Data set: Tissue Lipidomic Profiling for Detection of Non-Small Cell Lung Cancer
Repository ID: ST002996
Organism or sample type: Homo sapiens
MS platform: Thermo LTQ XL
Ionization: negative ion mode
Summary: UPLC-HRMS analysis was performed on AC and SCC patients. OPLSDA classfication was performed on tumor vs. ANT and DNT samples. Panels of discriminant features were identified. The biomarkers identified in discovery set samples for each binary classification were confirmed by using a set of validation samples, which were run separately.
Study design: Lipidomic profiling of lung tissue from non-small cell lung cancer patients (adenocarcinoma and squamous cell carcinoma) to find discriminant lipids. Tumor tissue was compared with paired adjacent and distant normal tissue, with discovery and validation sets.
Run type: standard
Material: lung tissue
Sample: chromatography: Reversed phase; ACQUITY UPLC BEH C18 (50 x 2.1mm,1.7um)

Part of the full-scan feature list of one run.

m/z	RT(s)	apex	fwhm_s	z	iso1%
158.9741	18	7.3e4	17	-	-
125.8985	22	4.9e4	20	-	-
134.8930	22	4.5e4	15	-	-
116.9269	22	4.4e4	21	-	-
115.9191	24	1.3e5	19	-	-
144.9220	24	3.1e4	13	-	-
162.8376	27	1.0e6	6	-	-
160.8405	27	9.7e5	6	-	-
207.8357	27	3.8e5	6	-	-
205.8386	27	3.2e5	6	-	-
219.8444	27	5.5e4	8	-	-
309.2066	27	2.5e4	24	-	-
197.8068	28	1.9e7	6	-	-
195.8098	28	1.5e7	6	-	-
164.8347	28	2.6e5	6	-	-
217.0473	28	1.9e5	6	-	-
180.0066	28	1.1e5	8	-	-
136.8901	28	1.0e5	6	-	-
119.9454	28	7.5e4	10	-	-
377.0851	28	5.4e4	8	-	-
183.0655	28	4.9e4	16	-	-
341.1084	28	4.1e4	8	-	-
227.0917	28	2.8e4	22	-	-
240.9994	28	2.6e4	36	-	-
194.1022	30	1.7e6	8	1	8
132.8663	30	6.0e5	29	-	-
184.0733	30	1.6e5	8	-	-
176.0414	30	6.3e4	8	-	-
109.0027	30	5.7e4	12	-	-
279.0803	30	5.2e4	15	-	-
167.0341	30	5.2e4	18	-	-
179.0548	30	5.0e4	12	-	-
164.9259	30	2.9e4	21	-	-
181.0705	32	2.9e5	8	-	-
157.0104	32	2.4e5	6	-	-
447.1333	32	1.6e5	8	1	21
137.0341	32	8.2e4	10	-	-
459.3258	32	4.6e4	14	-	-
367.2635	32	4.5e4	16	-	-
102.9551	32	2.6e4	10	-	-
124.9977	34	9.7e5	22	-	-
281.0092	34	2.6e5	8	-	-
353.0487	34	1.9e5	6	-	-
385.0203	34	7.3e4	8	-	-
125.8986	34	6.0e4	35	-	-
357.0073	34	4.3e4	10	-	-
127.0367	34	3.9e4	18	-	-
223.0275	34	2.8e4	14	-	-
238.9310	34	2.8e4	12	-	-
150.0010	34	2.7e4	50	-	-
355.0280	36	9.8e5	10	-	-
194.0811	36	6.6e5	10	1	9
330.0775	36	2.7e5	13	1	10
357.0241	36	1.0e5	10	-	-
469.9850	36	5.7e4	18	-	-
193.0858	36	4.2e4	17	-	-
471.9818	36	3.6e4	20	-	-
252.9933	36	3.3e4	8	-	-
285.2065	36	3.0e4	41	-	-
195.8096	38	1.9e5	15	-	-
199.8038	38	1.1e5	15	-	-
170.9427	38	7.6e4	20	-	-
413.0517	38	4.1e4	8	-	-
459.0396	38	3.2e4	8	-	-
431.1828	38	3.2e4	8	-	-
265.1472	40	3.4e5	12	1	13
197.8067	40	2.4e5	13	-	-
160.8405	40	2.3e5	17	-	-
162.8376	40	2.2e5	17	-	-
297.1523	40	1.8e5	10	1	20
195.0239	40	1.5e5	19	-	-
152.9767	40	1.4e5	25	-	-
154.9723	40	1.4e5	19	-	-
249.9630	40	6.3e4	13	-	-
499.1704	40	3.3e4	8	-	-
225.7948	40	3.0e4	19	-	-
295.0639	40	2.8e4	26	-	-
273.8265	40	2.6e4	17	-	-
124.9977	42	1.1e6	19	-	-
429.0465	42	5.2e5	12	1	29
666.0588	42	1.0e5	21	1	50
163.9068	42	6.5e4	29	-	-
224.8945	42	6.3e4	82	-	-
223.7971	42	4.8e4	19	-	-
257.8184	42	4.7e4	17	-	-
255.8214	42	4.5e4	17	-	-
221.7995	42	4.3e4	13	-	-
155.8727	42	4.2e4	23	-	-
479.0289	42	3.1e4	10	-	-
341.0483	42	2.9e4	63	-	-
403.0473	42	2.6e4	10	-	-
311.1681	44	5.8e5	12	1	18
121.0027	44	3.3e5	47	-	-
275.1680	44	2.0e5	12	1	20
309.1737	44	1.1e5	13	1	19
353.1996	44	8.3e4	10	-	-
256.1911	44	5.8e4	10	-	-
174.8275	46	1.9e5	54	-	-
222.8967	46	9.9e4	73	-	-
321.2100	46	5.4e4	10	-	-
256.9544	48	6.8e5	767	-	-
325.1836	48	6.0e5	12	1	22
168.8349	48	5.8e5	54	-	-
503.0652	48	4.6e5	10	1	31
228.9592	48	1.3e5	59	-	-
324.9418	48	9.1e4	52	-	-
489.0133	48	7.4e4	10	-	-
169.8326	48	4.7e4	23	-	-
258.9507	48	4.1e4	54	-	-
571.0528	48	3.6e4	8	-	-
167.8353	48	3.5e4	38	-	-
219.8444	48	3.2e4	34	-	-
165.9047	48	3.1e4	21	-	-
477.0663	48	2.8e4	8	-	-
501.0130	48	2.6e4	10	-	-
178.8637	48	2.6e4	53	-	-
170.8319	50	9.1e5	54	-	-
172.8288	50	4.5e5	54	-	-
210.9486	50	1.7e5	765	-	-
653.3004	50	1.3e5	15	1	40
248.8486	50	1.3e5	51	-	-
164.9928	50	4.1e4	164	-	-
296.9469	50	3.4e4	57	-	-
250.1441	50	3.0e4	35	-	-
252.8441	50	2.9e4	46	-	-
246.8516	52	1.0e5	53	-	-
176.8248	52	7.4e4	50	-	-
339.1992	53	4.8e5	14	1	23
136.9977	53	1.3e5	84	-	-
239.0270	53	4.7e4	106	-	-
303.1992	55	8.4e4	12	-	-
171.8331	55	4.6e4	52	-	-
173.8300	55	4.5e4	54	-	-
337.2049	55	4.1e4	8	-	-
203.0200	57	9.4e4	795	-	-
417.1348	57	3.2e4	10	-	-
143.0348	57	2.9e4	60	-	-
577.0841	59	3.9e5	10	1	37
645.0713	59	4.1e4	8	-	-
627.0668	59	2.8e4	10	-	-
563.0320	61	6.1e4	14	1	42
260.7711	61	4.1e4	45	-	-
217.9876	61	2.7e4	38	-	-
197.8510	64	4.6e4	69	-	-
182.9534	64	3.8e4	56	-	-
124.9977	66	9.1e5	12	-	-
289.0115	66	3.3e4	50	-	-
230.9550	70	4.9e4	97	-	-
262.7681	70	4.7e4	49	-	-
231.9990	70	3.0e4	91	-	-
136.8707	72	4.7e4	101	-	-
135.9694	72	3.9e4	196	-	-
195.8541	72	3.6e4	55	-	-
125.8987	76	4.1e4	12	-	-
250.8463	78	6.8e4	80	-	-
651.1028	82	2.4e5	10	1	47
719.0904	82	3.9e4	10	1	53
545.0757	82	2.6e4	19	-	-
124.9977	84	9.7e5	15	-	-
125.8986	84	3.9e4	13	-	-
134.8931	88	7.0e4	81	-	-
419.3006	90	4.9e4	13	-	-
409.2721	90	3.7e4	13	-	-
445.2378	95	9.3e4	17	-	-
495.2200	95	6.4e4	15	-	-
698.9100	95	4.1e4	21	-	-
417.2429	95	3.3e4	15	-	-
513.2250	95	2.9e4	17	-	-
492.1072	97	3.6e4	13	-	-
490.1102	97	3.6e4	15	-	-
454.1339	97	3.2e4	19	-	-
112.9840	99	2.5e6	94	-	-
124.9977	99	9.6e5	8	-	-
313.2742	99	7.5e4	10	-	-
116.0238	101	1.1e5	124	-	-
125.8986	101	3.7e4	23	-	-
154.0396	101	2.5e4	187	-	-
143.0344	103	2.7e4	62	-	-
725.1218	118	1.0e5	13	1	66
174.8277	120	1.1e5	115	-	-
115.9191	121	3.4e5	60	-	-
134.8931	121	1.5e5	6	-	-
116.9269	121	1.2e5	27	-	-
144.9220	121	8.4e4	27	-	-
212.9098	121	7.9e4	68	-	-
355.1578	121	6.7e4	4	-	-
136.8902	121	5.1e4	6	-	-
100.9320	121	4.1e4	29	-	-
132.9219	121	3.0e4	65	-	-
159.9742	121	2.6e4	50	-	-
467.1892	124	3.6e4	13	-	-
143.0348	125	2.7e4	34	-	-
134.8736	126	4.1e4	97	-	-
121.0027	127	3.2e5	60	-	-
125.8985	127	3.5e4	26	-	-
447.3318	128	6.4e4	12	1	31
437.3031	128	3.9e4	13	-	-
124.9977	132	9.9e5	13	-	-
407.1680	134	2.5e4	32	-	-
698.9098	137	4.8e4	23	-	-
112.9840	138	2.6e6	12	-	-
473.2688	138	1.0e5	17	1	27
459.3260	138	5.8e4	16	1	30
367.2634	138	5.2e4	15	1	31
523.2511	138	4.6e4	15	-	-
445.2744	138	3.8e4	13	-	-
236.1045	138	3.7e4	19	-	-
311.2012	138	2.9e4	24	-	-
518.1417	139	3.6e4	12	-	-
520.1384	139	3.5e4	17	-	-
541.2563	140	3.4e4	14	-	-
505.3314	141	3.8e4	20	-	-
112.9840	144	2.6e6	11	-	-
121.0027	145	3.2e5	6	-	-
132.8663	145	1.7e5	7	-	-
341.3055	145	4.5e4	8	-	-
150.0011	145	2.7e4	118	-	-
125.8987	146	3.6e4	15	-	-
143.0345	149	2.5e4	6	-	-
121.0028	153	2.9e5	13	-	-
125.8982	153	3.3e4	13	-	-
121.0279	157	1.7e5	52	-	-
136.0137	162	9.1e4	59	-	-
121.0279	163	1.6e5	7	-	-
124.9977	164	9.9e5	8	-	-
136.9977	164	1.2e5	81	-	-
141.0194	164	5.8e4	307	-	-
125.8986	165	4.5e4	12	-	-
124.9977	168	9.8e5	5	-	-
125.8986	169	3.5e4	15	-	-
559.2156	169	2.7e4	11	-	-
257.9536	170	3.0e4	49	-	-
296.9469	171	3.1e4	36	-	-
124.9977	175	9.7e5	29	-	-
799.1402	175	5.8e4	12	-	-
800.1411	175	4.9e4	9	-	-
801.1393	175	4.5e4	9	1	43
131.0350	175	2.5e4	94	-	-
171.8330	177	2.9e4	35	-	-
122.0344	181	4.9e4	748	-	-
495.2204	181	2.9e4	17	-	-
127.0384	181	2.7e4	21	-	-
132.8663	182	3.0e5	47	-	-
162.8377	182	1.3e5	8	-	-
197.8068	182	1.1e5	5	-	-
235.9251	182	6.6e4	8	-	-
195.8097	182	6.2e4	7	-	-
199.8038	182	4.4e4	7	-	-
698.9098	182	4.3e4	51	-	-
164.8348	182	4.0e4	7	-	-
366.9105	182	2.6e4	42	-	-
217.8645	182	2.6e4	6	-	-
112.9840	183	2.4e6	13	-	-
137.0229	183	8.7e4	74	-	-
125.8984	186	3.7e4	10	-	-
532.9245	186	2.7e4	48	-	-
112.9840	187	2.4e6	10	-	-
135.0297	187	1.1e5	45	-	-
314.8329	190	2.6e4	42	-	-
215.8366	194	2.5e4	250	-	-
150.0011	196	2.9e4	37	-	-
112.9840	201	2.4e6	8	-	-
121.0028	202	3.2e5	50	-	-
197.8068	205	1.0e5	13	-	-
316.7385	205	3.6e4	26	-	-
125.8985	205	3.4e4	24	-	-
206.9717	208	2.4e6	21	1	5
178.9765	208	1.4e6	189	-	-
132.8663	208	4.8e5	12	-	-
249.9773	208	3.4e5	6	-	-
235.9251	208	2.4e5	6	-	-
274.9595	208	1.9e5	15	-	-
160.8405	208	1.9e5	12	-	-
224.8025	208	1.6e5	92	-	-
498.7832	208	1.5e5	7	-	-
226.8003	208	1.3e5	19	-	-
215.8675	208	1.3e5	6	-	-
225.8964	208	1.3e5	7	-	-
239.9485	208	1.2e5	7	-	-
207.8356	208	1.1e5	7	-	-
352.8529	208	1.0e5	6	-	-
190.9272	208	9.5e4	6	-	-
205.8386	208	9.0e4	11	-	-
195.8097	208	8.8e4	15	-	-
134.9864	208	8.2e4	17	-	-
500.7834	208	8.1e4	7	-	-
125.8716	208	7.7e4	6	-	-
217.8645	208	7.6e4	7	-	-
146.9372	208	7.3e4	7	-	-
210.8830	208	7.3e4	10	-	-
122.8926	208	6.0e4	6	-	-
289.0115	208	5.6e4	12	-	-
260.7712	208	5.0e4	11	-	-
157.8615	208	4.6e4	6	-	-
187.8597	208	4.5e4	7	-	-
229.9197	208	4.5e4	10	-	-
212.8806	208	4.2e4	14	-	-
228.7977	208	4.2e4	16	-	-
170.8694	208	4.0e4	8	-	-
180.9806	208	3.9e4	6	-	-
127.8687	208	3.8e4	6	-	-
197.8510	208	3.8e4	12	-	-
341.0483	208	3.8e4	15	-	-
317.9651	208	3.7e4	6	-	-
209.8327	208	3.4e4	7	-	-
195.8541	208	3.2e4	12	-	-
257.8185	208	3.2e4	19	-	-
231.9165	208	2.8e4	7	-	-
172.8666	208	2.8e4	8	-	-
246.9644	209	1.9e5	13	-	-
162.8376	209	1.9e5	11	-	-
231.9307	209	8.7e4	13	-	-
164.8347	209	5.4e4	12	-	-
187.9406	209	5.1e4	13	-	-
238.8574	209	4.7e4	7	-	-
307.9361	209	4.3e4	6	-	-
199.8039	209	4.3e4	18	-	-
245.9829	209	3.5e4	13	-	-
255.8214	209	3.3e4	18	-	-
150.9814	209	3.3e4	30	-	-
240.8545	209	3.1e4	6	-	-
112.9840	211	2.4e6	11	-	-
219.8444	211	3.1e4	12	-	-
144.0263	212	6.8e4	118	-	-
112.9840	217	2.3e6	10	-	-
505.3314	217	4.3e4	101	1	36
157.0503	217	3.5e4	19	-	-
137.0229	220	9.0e4	33	-	-
573.3188	221	5.4e4	87	-	-
143.0347	222	3.1e4	29	-	-
125.8986	228	3.4e4	11	-	-
873.1593	230	6.9e4	8	1	62
135.0297	231	9.6e4	8	-	-
124.9977	232	1.0e6	35	-	-
112.9840	238	2.3e6	5	-	-
132.8663	238	1.7e5	18	-	-
128.9659	238	1.6e5	5	-	-
150.0011	238	3.0e4	98	-	-
125.8984	239	2.9e4	11	-	-
132.8663	244	1.3e5	10	-	-
124.9977	245	9.9e5	13	-	-
125.8985	252	3.1e4	21	-	-
136.9977	253	1.1e5	76	-	-
112.9840	255	2.2e6	5	-	-
143.0344	262	2.7e4	14	-	-
131.0349	264	2.9e4	12	-	-
132.8663	265	1.6e5	27	-	-
125.8986	265	3.2e4	14	-	-
124.9977	267	1.0e6	41	-	-
116.0238	267	1.0e5	19	-	-
112.9840	269	2.2e6	14	-	-
813.4705	270	3.5e4	99	-	-
125.8986	273	3.1e4	7	-	-
249.9773	277	1.4e5	6	-	-
231.9307	277	1.0e5	7	-	-
235.9252	277	9.3e4	6	-	-
187.9406	277	8.6e4	5	-	-
195.8097	277	4.0e4	11	-	-
257.8185	277	3.5e4	6	-	-
125.8986	283	3.3e4	10	-	-
132.8663	285	1.6e5	11	-	-
699.4771	285	2.5e4	73	-	-
143.0348	288	2.6e4	14	-	-
947.1784	289	3.1e4	12	1	75
112.9840	290	2.3e6	21	-	-
124.9977	290	1.0e6	5	-	-
116.0238	290	1.1e5	89	-	-
132.8663	292	1.5e5	10	-	-
125.8982	292	2.7e4	11	-	-
112.9840	294	2.1e6	8	-	-
126.9035	295	1.9e5	117	-	-
137.0229	298	8.6e4	82	1	13
143.0345	298	3.1e4	18	-	-
112.9840	304	2.2e6	5	-	-
124.9977	304	1.0e6	14	-	-
125.8984	307	3.3e4	27	-	-
745.4831	310	2.7e4	20	-	-
124.9977	311	1.0e6	12	-	-
128.9660	311	1.6e5	105	-	-
132.8663	313	3.3e5	11	-	-
162.8376	313	2.2e5	8	-	-
160.8405	313	1.9e5	8	-	-
249.9773	313	1.1e5	11	-	-
235.9251	313	7.6e4	11	-	-
174.8277	313	7.6e4	36	-	-
205.8386	313	7.3e4	10	-	-
207.8356	313	7.2e4	6	-	-
197.8068	313	6.9e4	14	-	-
195.8096	313	6.1e4	7	-	-
190.9272	313	5.9e4	4	-	-
210.8829	313	5.4e4	6	-	-
164.8347	313	5.3e4	10	-	-
219.8444	313	4.0e4	11	-	-
199.8038	313	3.9e4	4	-	-
215.8675	313	3.6e4	16	-	-
229.9196	313	3.6e4	4	-	-
217.8645	313	3.3e4	4	-	-
195.8540	313	2.7e4	17	-	-
127.8687	313	2.7e4	8	-	-
255.8214	314	3.2e4	11	-	-
